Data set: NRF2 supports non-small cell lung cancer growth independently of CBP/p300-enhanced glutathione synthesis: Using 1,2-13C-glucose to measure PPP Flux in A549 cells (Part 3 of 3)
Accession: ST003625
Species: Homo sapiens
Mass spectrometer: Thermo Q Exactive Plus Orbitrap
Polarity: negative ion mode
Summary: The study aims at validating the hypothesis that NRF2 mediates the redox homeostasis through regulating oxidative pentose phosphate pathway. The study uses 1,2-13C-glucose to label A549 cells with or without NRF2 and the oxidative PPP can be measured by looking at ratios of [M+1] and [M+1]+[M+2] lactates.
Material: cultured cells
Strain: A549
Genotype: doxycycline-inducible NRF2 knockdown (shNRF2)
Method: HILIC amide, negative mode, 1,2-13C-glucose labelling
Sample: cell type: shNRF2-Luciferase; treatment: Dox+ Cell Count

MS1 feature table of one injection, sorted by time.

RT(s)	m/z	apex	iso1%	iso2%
207	212.090	3.6e5	-	-
207	131.083	3.4e5	-	-
207	198.074	3.0e6	9	-
207	242.101	1.8e6	12	-
207	244.108	1.1e6	-	-
207	87.008	8.5e5	-	-
207	171.027	5.0e5	-	-
207	115.020	7.9e5	-	-
207	312.158	3.9e5	-	-
208	181.062	4.7e6	6	-
208	119.034	6.5e5	-	-
208	324.993	5.5e5	-	-
208	137.035	4.5e5	-	-
208	93.034	9.5e5	-	-
208	150.986	5.9e5	-	-
208	146.982	2.6e6	-	-
208	148.979	9.2e5	-	-
208	314.128	9.2e5	16	19
208	279.080	4.8e5	-	-
208	147.044	3.4e5	-	-
208	215.032	4.0e6	6	30
208	87.019	1.5e6	-	-
208	197.807	1.1e6	-	-
208	132.867	1.0e6	-	-
208	160.841	8.9e5	-	-
208	173.081	7.7e5	-	-
208	162.838	7.5e5	-	-
208	199.804	7.5e5	-	-
208	195.810	7.3e5	-	-
208	258.066	6.2e5	-	-
208	101.023	4.9e5	-	-
208	256.059	4.4e5	-	-
208	199.033	3.5e5	-	-
209	274.105	5.5e5	-	-
209	117.026	3.9e5	-	-
209	143.034	3.9e5	-	-
209	125.023	3.5e5	-	-
209	269.088	5.2e6	15	-
209	159.018	3.5e6	-	-
209	310.115	1.1e6	25	-
209	87.008	1.0e6	-	-
209	315.059	4.9e5	-	-
209	187.116	3.6e5	-	-
209	248.960	3.5e5	-	-
209	125.899	8.3e5	-	-
209	353.193	4.6e5	-	-
210	71.013	1.0e6	-	-
210	262.079	6.6e5	-	-
210	73.019	5.8e5	-	-
210	436.085	4.3e5	-	-
210	179.055	2.5e6	-	-
210	318.150	7.1e5	-	-
210	245.975	5.2e5	-	-
210	346.872	4.6e5	-	-
210	262.088	3.7e5	-	-
210	243.968	3.7e5	-	-
210	383.046	3.5e5	-	-
210	130.050	2.2e6	8	16
210	88.039	7.2e5	-	-
210	135.067	6.4e5	-	-
210	145.041	5.6e5	-	-
210	337.906	4.5e5	-	-
210	161.045	4.4e5	-	-
210	115.030	7.8e5	-	-
211	111.019	2.4e6	-	-
211	268.104	1.5e6	16	25
211	226.112	8.5e5	-	-
211	163.051	7.1e5	-	-
211	158.014	4.6e5	-	-
211	125.035	3.8e5	-	-
211	219.018	2.9e6	7	29
211	108.901	4.2e5	-	-
211	110.898	4.1e5	-	-
211	217.012	2.4e6	12	6
211	127.000	1.8e6	-	-
211	145.050	6.6e5	-	-
212	162.956	4.5e5	-	-
212	174.992	4.6e6	3	7
212	130.963	1.3e6	-	-
212	256.947	3.5e5	-	-
212	118.930	3.7e6	-	-
212	340.909	1.2e6	13	18
212	342.915	5.9e5	-	-
212	438.886	3.3e5	-	-
213	448.831	9.1e5	-	-
213	424.870	8.5e5	-	-
213	288.851	4.7e5	-	-
213	426.878	4.0e5	-	-
213	592.793	3.9e5	-	-
213	378.886	7.6e5	-	-
213	532.793	7.2e5	-	-
213	660.760	6.9e5	-	-
213	384.840	6.0e5	-	-
213	300.879	4.5e5	-	-
213	372.813	3.9e5	-	-
213	454.777	3.9e5	-	-
213	226.936	2.2e6	7	21
213	286.854	9.9e5	-	-
213	156.990	7.7e5	-	-
213	508.832	4.3e5	-	-
213	744.721	3.6e5	-	-
213	814.667	3.3e5	-	-
213	562.782	4.4e6	9	40
213	632.728	2.9e6	10	45
213	646.744	2.1e6	11	49
213	408.875	1.7e6	13	28
213	576.798	1.5e6	14	37
213	492.837	1.4e6	9	39
213	324.914	1.3e6	-	-
213	730.706	1.2e6	-	-
213	716.690	1.1e6	13	67
213	294.924	6.8e5	-	-
213	370.815	6.1e5	-	-
213	462.847	5.9e5	-	-
213	732.704	5.6e5	23	20
213	552.764	5.0e5	-	-
213	566.779	4.3e5	-	-
213	468.803	4.3e5	-	-
213	800.651	3.4e5	-	-
213	60.975	3.3e5	-	-
214	118.930	3.9e6	-	-
214	120.927	1.2e6	-	-
214	187.001	4.6e5	-	-
214	381.972	7.9e5	-	-
214	546.808	5.0e5	-	-
214	616.754	4.0e5	-	-
214	214.048	4.7e6	8	9
214	364.870	1.6e6	-	-
214	366.868	3.6e5	-	-
214	534.791	3.4e5	-	-
214	280.908	2.2e6	6	15
214	128.962	1.8e6	-	-
214	196.946	1.1e6	-	-
215	127.000	1.9e6	-	-
215	128.954	4.3e5	-	-
216	130.930	1.2e6	-	-
216	132.928	5.8e5	-	-
216	159.018	5.5e5	-	-
217	131.090	2.6e6	-	-
217	71.013	1.2e6	-	-
217	130.957	2.4e6	-	-
217	115.030	1.7e6	-	-
217	92.033	8.4e5	-	-
217	198.074	1.5e6	-	-
218	302.065	4.7e5	-	-
218	131.090	2.4e6	4	-
218	73.019	1.4e6	10	-
218	312.158	1.3e6	13	-
218	157.011	1.1e6	-	-
218	310.151	7.9e5	14	-
219	71.013	2.3e6	-	-
219	145.041	1.3e6	-	-
219	121.041	6.4e5	-	-
219	90.027	2.9e6	-	-
219	111.019	2.1e6	11	-
219	132.056	5.3e5	-	-
219	289.102	2.1e6	17	5
219	88.039	1.9e6	-	-
219	371.047	3.4e5	-	-
219	333.092	3.5e5	-	-
220	123.901	1.3e6	-	-
220	225.061	1.1e6	10	-
220	159.018	7.3e5	-	-
220	125.899	5.1e5	-	-
220	201.037	3.4e5	-	-
220	272.098	9.5e5	-	-
220	203.044	3.9e5	-	-
220	312.121	5.1e6	14	23
220	88.039	4.9e6	4	9
220	111.019	2.5e6	-	-
220	310.115	2.1e6	16	-
220	317.138	1.6e6	-	-
220	133.060	1.0e6	-	-
220	315.131	1.0e6	28	-
220	134.063	9.6e5	-	-
220	198.038	8.7e5	9	19
220	242.065	4.1e5	-	-
220	269.088	3.6e6	13	-
220	125.023	6.2e5	-	-
221	307.112	2.5e6	17	-
221	123.901	1.8e6	-	-
221	189.040	6.2e5	-	-
221	229.134	3.3e5	-	-
221	114.027	3.3e5	-	-
221	227.068	1.1e6	-	-
221	87.008	6.7e5	-	-
221	148.051	4.7e5	-	-
221	89.050	3.6e5	-	-
221	393.043	3.5e5	-	-
221	145.041	1.4e6	-	-
221	61.019	4.4e5	-	-
222	273.101	4.4e6	7	2
222	101.023	1.3e6	-	-
222	103.030	1.1e6	-	-
222	395.049	6.2e5	-	-
222	71.013	2.8e6	11	-
222	73.019	1.8e6	-	-
222	113.023	1.8e6	-	-
222	133.041	5.8e5	-	-
222	340.125	5.6e5	15	-
